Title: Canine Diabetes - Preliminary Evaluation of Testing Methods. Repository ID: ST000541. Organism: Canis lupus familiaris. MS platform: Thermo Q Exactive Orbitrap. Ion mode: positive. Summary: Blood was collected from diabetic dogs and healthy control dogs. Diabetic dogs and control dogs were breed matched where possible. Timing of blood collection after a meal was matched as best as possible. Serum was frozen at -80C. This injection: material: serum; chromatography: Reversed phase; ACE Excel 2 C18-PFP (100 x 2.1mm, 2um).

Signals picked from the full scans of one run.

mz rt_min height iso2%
166.986 0.97 9.8e4 -
146.937 0.97 9.3e4 -
190.002 0.97 9.3e4 -
85.065 0.97 8.8e4 -
187.987 0.97 8.6e4 -
113.096 0.97 8.6e4 -
158.961 0.98 8.8e5 -
201.061 0.98 6.7e5 -
150.031 0.98 1.6e5 -
178.581 0.98 1.3e5 -
151.034 0.98 1.0e5 -
123.044 0.98 9.1e4 -
114.971 0.98 8.8e4 -
219.097 0.98 8.6e4 -
155.107 0.98 8.1e4 -
132.102 0.99 9.6e5 -
131.081 0.99 9.5e5 -
109.520 0.99 6.3e5 -
135.945 0.99 3.0e5 -
190.082 0.99 3.0e5 -
100.033 0.99 2.7e5 -
176.971 0.99 2.4e5 -
186.956 0.99 2.4e5 -
203.102 0.99 1.7e5 -
131.930 0.99 1.4e5 -
282.118 0.99 1.3e5 -
153.956 0.99 1.2e5 -
88.525 0.99 1.2e5 -
100.515 0.99 8.6e4 -
173.055 0.99 8.4e4 -
156.041 1.01 2.7e5 -
192.032 1.01 1.0e5 -
134.081 1.02 3.8e5 -
158.003 1.02 3.8e5 -
113.071 1.02 3.1e5 -
257.160 1.02 2.7e5 -
212.102 1.02 2.2e5 -
165.123 1.02 1.8e5 -
90.977 1.02 1.4e5 -
126.990 1.02 1.3e5 -
104.045 1.02 1.2e5 -
152.997 1.02 1.1e5 -
261.106 1.02 8.7e4 -
195.958 1.02 8.3e4 -
152.947 1.02 8.3e4 -
146.538 1.03 6.5e5 -
102.034 1.03 6.1e5 -
212.112 1.03 5.2e5 -
217.068 1.03 5.0e5 -
278.123 1.03 3.6e5 -
150.014 1.03 3.5e5 -
116.966 1.03 2.8e5 -
89.035 1.03 2.7e5 -
137.533 1.03 2.2e5 -
158.045 1.03 1.8e5 -
161.969 1.03 1.6e5 -
109.032 1.03 1.1e5 -
162.997 1.03 1.1e5 -
192.086 1.03 9.3e4 -
137.987 1.03 9.0e4 -
82.537 1.03 8.7e4 -
163.965 1.03 8.7e4 -
174.076 1.03 8.6e4 -
160.972 1.03 8.6e4 -
84.081 1.03 8.5e4 -
229.129 1.05 3.4e5 -
188.091 1.05 2.9e5 -
99.003 1.05 2.1e5 -
145.061 1.05 1.1e5 -
163.940 1.05 1.1e5 -
146.045 1.06 6.7e5 -
128.070 1.06 6.3e5 -
122.019 1.06 3.9e5 -
189.123 1.06 3.7e5 -
128.034 1.06 2.4e5 -
116.510 1.06 2.2e5 -
157.010 1.06 1.4e5 -
184.058 1.06 1.1e5 -
114.091 1.06 7.8e4 -
173.165 1.08 7.2e5 -
132.102 1.08 6.1e5 -
91.027 1.08 4.9e5 -
128.019 1.08 3.9e5 -
106.050 1.08 2.9e5 -
126.998 1.08 2.2e5 -
170.042 1.08 2.1e5 -
123.026 1.08 1.8e5 -
97.008 1.08 1.0e5 -
131.974 1.08 9.7e4 -
190.107 1.09 9.7e5 -
175.071 1.09 8.5e5 -
202.107 1.09 3.2e5 -
162.076 1.09 1.3e5 -
126.066 1.10 7.6e5 -
197.053 1.10 4.0e5 -
249.107 1.10 2.8e5 -
202.038 1.11 1.0e6 -
131.118 1.11 8.4e5 -
235.165 1.11 5.5e5 -
390.190 1.11 4.9e5 -
73.078 1.11 2.6e5 -
230.095 1.11 2.3e5 -
75.031 1.11 8.6e4 -
101.060 1.13 9.6e5 -
162.050 1.13 5.9e5 -
319.117 1.13 5.8e5 -
203.051 1.13 4.3e5 -
100.075 1.13 3.4e5 -
218.011 1.13 3.1e5 -
70.013 1.14 9.0e5 -
245.160 1.14 7.0e5 -
109.521 1.14 6.7e5 -
143.032 1.14 2.8e5 -
88.087 1.14 2.2e5 -
127.075 1.14 1.8e5 -
143.959 1.14 1.7e5 -
220.049 1.14 1.7e5 -
182.078 1.15 7.1e5 -
231.097 1.15 3.8e5 -
205.002 1.15 3.8e5 -
118.525 1.15 3.4e5 -
159.076 1.15 2.6e5 -
105.003 1.15 1.5e5 -
97.534 1.15 9.1e4 -
139.982 1.16 5.8e5 -
288.130 1.16 2.0e5 -
92.522 1.16 2.0e5 -
106.992 1.16 1.6e5 -
114.091 1.16 9.9e4 -
111.080 1.16 9.1e4 -
129.102 1.17 7.8e5 -
128.082 1.17 7.6e5 -
126.052 1.17 5.8e5 -
125.071 1.17 1.3e5 -
152.022 1.17 8.2e4 -
176.103 1.18 5.0e5 -
242.113 1.18 4.9e5 -
198.087 1.18 3.8e5 -
260.124 1.18 1.7e5 -
234.028 1.18 1.3e5 -
108.020 1.18 8.2e4 -
198.097 1.18 8.0e4 -
157.024 1.18 7.9e4 -
155.028 1.20 9.9e5 -
153.014 1.20 8.2e5 -
119.519 1.20 7.1e5 -
219.017 1.20 6.0e5 -
76.039 1.20 5.7e5 -
190.963 1.20 5.7e5 -
142.086 1.20 4.9e5 -
265.022 1.20 4.2e5 -
100.039 1.20 4.1e5 -
237.028 1.20 3.9e5 -
201.007 1.20 3.6e5 -
128.525 1.20 3.1e5 -
110.975 1.20 2.8e5 -
181.008 1.20 2.6e5 -
159.014 1.20 2.6e5 -
116.528 1.20 2.2e5 -
171.024 1.20 2.2e5 -
179.013 1.20 2.1e5 -
132.025 1.20 2.0e5 -
106.525 1.20 1.9e5 -
244.963 1.20 1.4e5 -
237.053 1.20 1.4e5 -
196.973 1.20 1.4e5 -
231.988 1.20 1.4e5 -
178.984 1.20 1.1e5 -
111.029 1.20 9.9e4 -
240.999 1.20 9.8e4 -
151.039 1.20 9.2e4 -
101.031 1.20 8.7e4 -
105.020 1.20 8.0e4 -
152.002 1.21 8.7e5 -
315.018 1.21 8.5e5 -
176.029 1.21 7.4e5 6
146.996 1.21 6.8e5 -
255.108 1.21 6.7e5 -
128.986 1.21 6.5e5 -
115.530 1.21 6.4e5 -
165.007 1.21 6.0e5 -
112.526 1.21 5.3e5 -
216.018 1.21 5.2e5 -
174.076 1.21 4.6e5 -
98.984 1.21 4.4e5 -
131.027 1.21 4.0e5 -
225.034 1.21 3.4e5 -
91.039 1.21 3.1e5 -
176.091 1.21 3.1e5 -
177.024 1.21 2.8e5 28
124.034 1.21 2.8e5 -
85.510 1.21 2.7e5 -
104.022 1.21 2.6e5 -
242.997 1.21 2.5e5 -
187.107 1.21 2.4e5 -
251.033 1.21 2.2e5 -
126.536 1.21 2.1e5 -
275.008 1.21 2.1e5 -
185.984 1.21 2.0e5 -
92.026 1.21 1.8e5 -
83.007 1.21 1.7e5 -
226.037 1.21 1.7e5 -
152.068 1.21 1.7e5 -
194.040 1.21 1.5e5 -
220.996 1.21 1.5e5 -
111.020 1.21 1.4e5 -
230.982 1.21 1.4e5 -
205.987 1.21 1.3e5 -
140.987 1.21 1.3e5 -
207.966 1.21 1.2e5 -
251.992 1.21 1.1e5 -
212.945 1.21 1.1e5 -
247.016 1.21 1.1e5 -
128.951 1.21 1.0e5 -
124.015 1.21 9.5e4 -
313.023 1.21 9.4e4 -
314.022 1.21 8.7e4 -
244.993 1.21 8.6e4 -
163.003 1.21 8.1e4 -
143.081 1.22 8.1e5 -
262.128 1.22 7.7e5 -
113.964 1.22 7.1e5 -
149.081 1.22 7.0e5 -
98.512 1.22 6.4e5 -
236.095 1.22 6.4e5 -
256.092 1.22 4.5e5 -
99.512 1.22 3.0e5 -
97.991 1.22 1.9e5 -
110.071 1.22 1.8e5 -
151.018 1.22 1.6e5 -
100.510 1.22 1.3e5 -
211.038 1.22 1.2e5 -
134.023 1.22 1.0e5 -
107.040 1.22 9.9e4 -
226.987 1.22 9.8e4 -
200.040 1.22 8.3e4 -
132.102 1.24 7.8e5 -
212.102 1.24 3.2e5 -
134.081 1.24 2.7e5 -
134.117 1.24 2.7e5 -
170.976 1.24 1.7e5 -
174.034 1.24 1.4e5 -
131.974 1.24 1.4e5 -
188.987 1.24 1.2e5 -
202.029 1.24 9.4e4 -
131.070 1.24 8.9e4 -
110.020 1.24 8.8e4 -
207.008 1.24 8.6e4 -
124.039 1.25 8.4e5 -
244.111 1.25 1.5e5 -
242.160 1.25 1.1e5 -
178.071 1.25 1.1e5 -
192.105 1.25 1.0e5 -
260.196 1.25 8.8e4 -
212.003 1.25 8.6e4 -
159.076 1.26 5.2e5 -
88.039 1.26 2.7e5 -
246.144 1.26 2.2e5 -
288.129 1.26 1.7e5 -
104.034 1.26 1.1e5 -
126.091 1.26 8.6e4 -
167.037 1.28 2.1e5 -
82.537 1.28 1.3e5 -
88.521 1.28 9.3e4 -
130.050 1.29 8.6e5 -
172.060 1.29 7.9e5 -
134.534 1.29 6.6e5 -
143.539 1.29 5.0e5 -
132.031 1.29 4.6e5 -
155.081 1.29 3.5e5 -
123.026 1.29 2.7e5 -
234.144 1.29 2.1e5 -
180.989 1.29 1.6e5 -
142.520 1.29 1.3e5 -
273.039 1.29 1.3e5 -
185.023 1.29 1.0e5 -
86.060 1.31 7.1e5 -
162.112 1.31 6.7e5 -
219.133 1.31 4.3e5 -
184.058 1.31 2.8e5 -
120.536 1.31 2.0e5 -
127.034 1.31 1.7e5 -
108.042 1.31 1.3e5 -
212.139 1.31 8.4e4 -
102.034 1.32 9.5e5 -
259.092 1.32 2.9e5 -
194.048 1.32 2.2e5 -
148.060 1.33 2.3e5 -
92.522 1.33 2.2e5 -
111.055 1.33 1.7e5 -
227.086 1.33 1.6e5 -
145.035 1.33 1.4e5 -
102.536 1.33 8.3e4 -
91.027 1.35 5.9e5 -
110.060 1.35 3.3e5 -
151.035 1.35 1.2e5 -
158.081 1.35 1.1e5 -
83.022 1.36 1.6e5 -
126.026 1.36 1.2e5 -
160.972 1.36 9.0e4 -
177.039 1.36 8.1e4 -
113.035 1.38 8.9e5 -
247.092 1.38 7.2e5 -
146.045 1.38 1.6e5 -
183.988 1.38 1.3e5 -
97.968 1.38 8.3e4 -
157.047 1.38 7.9e4 -
269.074 1.39 8.9e5 -
170.024 1.39 4.2e5 -
139.963 1.39 3.7e5 -
101.528 1.39 1.7e5 -
132.003 1.39 1.7e5 -
162.997 1.39 1.7e5 -
120.056 1.39 1.0e5 -
188.035 1.40 4.8e5 -
234.010 1.40 4.7e5 -
74.023 1.40 2.5e5 -
173.043 1.40 1.7e5 -
194.022 1.40 1.7e5 -
249.982 1.40 1.5e5 -
174.036 1.40 1.2e5 -
134.031 1.40 1.2e5 -
255.097 1.40 9.9e4 -
337.055 1.40 9.5e4 -
141.978 1.40 9.0e4 -
130.016 1.40 7.8e4 -
169.976 1.40 7.8e4 -
297.155 1.41 3.0e5 -
132.113 1.41 1.8e5 -
142.962 1.41 1.6e5 -
120.061 1.42 3.1e5 -
236.135 1.42 2.3e5 -
149.082 1.42 1.8e5 -
283.032 1.42 1.2e5 -
174.075 1.42 1.2e5 -
141.091 1.42 1.2e5 -
123.048 1.42 1.1e5 -
146.092 1.42 1.1e5 -
209.055 1.44 4.4e5 -
131.045 1.44 3.1e5 -
170.515 1.44 2.3e5 -
183.042 1.44 2.1e5 -
162.528 1.44 2.1e5 -
155.045 1.44 2.0e5 -
176.055 1.44 1.8e5 -
329.029 1.44 1.7e5 -
160.026 1.44 1.6e5 -
179.045 1.44 1.3e5 -
134.045 1.44 8.6e4 -
345.000 1.44 7.8e4 -
136.062 1.45 8.3e5 -
229.118 1.45 3.6e5 -
172.035 1.45 1.2e5 -
267.154 1.47 2.4e5 -
179.139 1.47 1.7e5 -
174.039 1.47 1.5e5 -
212.102 1.47 1.3e5 -
206.102 1.47 1.1e5 -
188.091 1.47 8.1e4 -
128.070 1.48 7.1e5 -
129.052 1.48 6.5e5 -
208.094 1.48 2.6e5 -
124.097 1.48 1.4e5 -
107.070 1.48 1.3e5 -
200.972 1.48 1.1e5 -
150.077 1.49 1.9e5 -
90.977 1.51 1.5e5 -
131.034 1.52 7.2e5 -
159.076 1.52 4.2e5 -
123.518 1.52 3.7e5 -
171.026 1.52 2.0e5 -
121.072 1.52 1.1e5 -
137.027 1.54 3.1e5 -
132.523 1.54 7.9e4 -
112.087 1.56 4.1e5 -
100.033 1.56 3.5e5 -
176.971 1.56 1.7e5 -
70.065 1.56 1.5e5 -
202.107 1.56 1.1e5 -
190.002 1.56 8.4e4 -
73.028 1.56 8.4e4 -
178.086 1.56 8.2e4 -
358.055 1.58 5.5e5 -
293.076 1.58 5.3e5 -
429.624 1.58 3.4e5 -
143.058 1.58 3.1e5 -
413.163 1.58 3.0e5 -
320.108 1.58 2.6e5 -
111.039 1.58 2.1e5 -
302.097 1.58 2.1e5 -
171.040 1.58 2.0e5 -
81.045 1.58 1.8e5 -
108.536 1.58 1.7e5 -
374.026 1.58 1.6e5 -
257.099 1.58 1.5e5 -
186.047 1.58 1.4e5 -
184.071 1.58 1.3e5 -
138.055 1.58 1.2e5 -
258.109 1.58 1.1e5 -
391.182 1.58 1.1e5 -
